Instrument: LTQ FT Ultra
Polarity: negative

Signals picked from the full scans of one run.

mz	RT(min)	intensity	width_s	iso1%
524.259	14.30	1.8e3	21	-
499.234	14.30	1.6e3	23	-
679.298	14.30	1.5e3	14	-
457.187	14.33	4.2e3	19	-
421.224	14.33	3.6e3	161	-
461.146	14.33	3.3e3	25	-
551.287	14.33	3.2e3	165	-
580.249	14.33	2.2e3	35	-
427.125	14.33	2.0e3	19	-
623.199	14.33	1.7e3	12	-
520.264	14.33	1.7e3	21	-
622.259	14.33	1.6e3	31	-
213.257	14.33	1.2e3	15	-
814.341	14.36	6.0e3	80	-
363.182	14.36	4.6e3	93	-
387.182	14.36	2.4e3	147	-
605.297	14.36	2.3e3	19	-
659.235	14.36	1.6e3	12	-
583.203	14.36	1.6e3	19	-
191.117	14.36	1.5e3	12	-
213.251	14.36	1.2e3	25	-
559.256	14.39	3.8e3	128	-
415.177	14.39	3.7e3	174	-
532.228	14.39	2.5e3	109	-
701.282	14.39	2.2e3	13	-
406.196	14.39	1.9e3	27	-
523.292	14.39	1.7e3	19	-
392.180	14.39	1.6e3	19	-
435.239	14.42	2.5e3	159	-
527.251	14.42	2.3e3	31	-
535.292	14.42	2.1e3	215	-
657.293	14.42	1.5e3	14	-
513.214	14.46	2.3e3	131	-
440.165	14.46	1.8e3	23	-
707.293	14.46	1.5e3	28	-
568.249	14.46	1.4e3	13	-
461.219	14.49	6.5e3	233	33
451.234	14.49	4.8e3	165	-
515.229	14.49	4.8e3	124	-
547.292	14.49	2.3e3	195	-
673.251	14.49	2.0e3	37	-
719.293	14.49	1.6e3	21	-
562.201	14.49	1.4e3	15	-
615.208	14.49	1.4e3	19	-
213.241	14.49	1.2e3	19	-
459.203	14.52	5.8e3	151	-
419.208	14.52	5.6e3	223	-
519.261	14.52	5.3e3	227	-
417.192	14.52	5.0e3	208	-
487.234	14.52	3.7e3	168	-
601.266	14.52	3.4e3	47	-
665.212	14.52	2.7e3	10	-
571.219	14.52	2.5e3	131	-
525.271	14.52	2.5e3	108	-
592.249	14.52	2.2e3	35	-
671.272	14.52	2.0e3	12	-
675.303	14.52	2.0e3	85	-
617.298	14.52	1.9e3	35	-
408.211	14.52	1.8e3	12	-
505.281	14.52	1.6e3	33	-
513.177	14.52	1.6e3	16	-
715.298	14.52	1.5e3	17	-
594.264	14.52	1.4e3	13	-
715.261	14.52	1.3e3	17	-
547.256	14.55	5.5e3	241	-
545.240	14.55	5.5e3	209	-
477.250	14.55	4.5e3	203	-
473.219	14.55	4.4e3	178	-
445.151	14.55	3.0e3	38	-
543.187	14.55	2.6e3	28	-
663.303	14.55	2.2e3	102	-
689.246	14.55	2.0e3	37	-
615.282	14.55	1.9e3	28	-
413.161	14.55	1.7e3	49	-
394.196	14.55	1.6e3	12	-
507.261	14.59	5.3e3	225	-
561.271	14.59	4.4e3	135	-
567.282	14.59	2.6e3	121	-
485.219	14.59	2.3e3	211	-
564.254	14.59	2.2e3	80	-
499.198	14.59	2.2e3	34	-
673.287	14.62	2.7e3	121	-
637.287	14.62	2.3e3	69	-
645.292	14.62	2.0e3	37	-
717.314	14.62	1.6e3	10	-
529.245	14.68	2.8e3	213	-
682.438	14.68	2.1e3	16	-
459.239	14.68	2.0e3	35	-
460.206	14.68	1.7e3	16	-
475.234	14.72	4.9e3	223	-
573.271	14.72	2.1e3	57	-
323.150	14.72	1.7e3	32	-
611.272	14.72	1.4e3	16	-
191.030	14.72	1.1e3	12	-
333.171	14.75	1.8e3	16	-
391.213	14.75	1.8e3	115	-
578.233	14.75	1.8e3	24	-
579.172	14.75	1.7e3	14	-
502.217	14.75	1.6e3	18	-
233.155	14.75	1.3e3	10	-
531.261	14.78	4.2e3	270	-
579.282	14.82	3.4e3	189	-
462.222	14.82	2.0e3	76	-
378.164	14.82	1.5e3	20	-
555.224	14.85	1.7e3	34	-
439.125	14.85	1.5e3	16	-
517.245	14.89	5.3e3	217	-
562.238	14.89	1.8e3	45	-
605.297	14.89	1.7e3	14	-
629.298	14.89	1.5e3	10	-
220.971	14.92	5.4e3	30	-
603.282	14.92	2.2e3	155	-
643.277	14.92	1.8e3	59	-
679.298	14.92	1.6e3	20	-
461.255	14.92	1.3e3	26	-
814.328	14.95	4.3e3	12	-
154.991	14.95	3.8e3	8	-
591.282	14.95	3.4e3	162	-
719.292	14.95	1.4e3	10	-
565.302	14.98	1.7e3	30	-
385.166	14.98	1.4e3	26	-
401.197	14.98	1.4e3	28	-
557.203	14.98	1.3e3	37	-
659.272	15.02	2.2e3	93	-
446.191	15.02	1.8e3	16	-
449.255	15.02	1.8e3	18	-
471.167	15.02	1.5e3	24	-
489.250	15.05	3.8e3	260	-
483.151	15.05	1.5e3	16	-
409.224	15.09	2.1e3	65	-
466.181	15.09	1.5e3	20	-
701.318	15.09	1.4e3	18	-
447.239	15.12	3.3e3	190	-
471.203	15.12	2.9e3	160	-
443.208	15.12	2.5e3	156	-
479.266	15.12	2.0e3	146	-
220.971	15.15	5.4e3	60	-
431.208	15.15	3.9e3	190	-
501.250	15.15	2.8e3	202	-
621.219	15.15	2.7e3	27	-
687.303	15.15	1.6e3	27	-
504.233	15.15	1.6e3	12	-
453.250	15.15	1.5e3	28	-
578.269	15.15	1.5e3	10	-
418.196	15.15	1.3e3	30	-
349.130	15.19	1.8e3	16	-
673.251	15.19	1.6e3	29	-
427.177	15.19	1.4e3	17	-
373.166	15.26	1.8e3	20	-
499.234	15.26	1.5e3	67	-
482.212	15.29	1.9e3	19	-
518.212	15.29	1.8e3	10	-
438.222	15.29	1.7e3	19	-
441.213	15.29	1.4e3	15	-
659.308	15.29	1.3e3	18	-
469.187	15.32	1.8e3	23	-
220.972	15.36	4.3e3	39	-
521.276	15.36	3.7e3	160	-
491.266	15.36	3.1e3	233	-
449.255	15.36	1.6e3	17	-
457.224	15.36	1.5e3	29	-
563.287	15.43	2.8e3	197	-
665.224	15.43	2.5e3	35	-
682.440	15.43	2.1e3	35	-
573.271	15.43	2.1e3	100	-
499.198	15.43	1.8e3	55	-
446.191	15.43	1.8e3	14	-
587.214	15.43	1.6e3	15	-
599.250	15.43	1.4e3	35	-
552.254	15.43	1.4e3	15	-
687.267	15.43	1.4e3	12	-
814.349	15.46	5.2e3	29	-
589.302	15.46	1.6e3	19	-
550.274	15.50	1.6e3	23	-
564.254	15.50	1.3e3	15	-
389.197	15.53	2.8e3	245	-
548.259	15.53	1.5e3	46	-
689.282	15.57	1.7e3	23	-
571.256	15.57	1.4e3	25	-
643.277	15.60	1.8e3	38	-
462.186	15.60	1.3e3	25	-
545.276	15.64	2.9e3	218	-
581.225	15.64	1.8e3	13	-
635.235	15.64	1.6e3	13	-
617.224	15.64	1.5e3	15	-
375.182	15.67	2.7e3	174	-
377.197	15.67	2.3e3	129	-
543.261	15.67	2.1e3	118	-
445.224	15.71	3.3e3	215	-
461.255	15.71	2.1e3	54	-
527.229	15.71	1.9e3	33	-
605.297	15.71	1.5e3	80	-
457.224	15.71	1.5e3	11	-
445.152	15.71	1.3e3	19	-
565.193	15.74	1.7e3	21	-
473.255	15.74	1.4e3	17	-
682.422	15.81	1.8e3	8	-
403.213	15.81	1.4e3	28	-
549.308	15.81	1.4e3	39	-
459.239	15.85	2.3e3	148	-
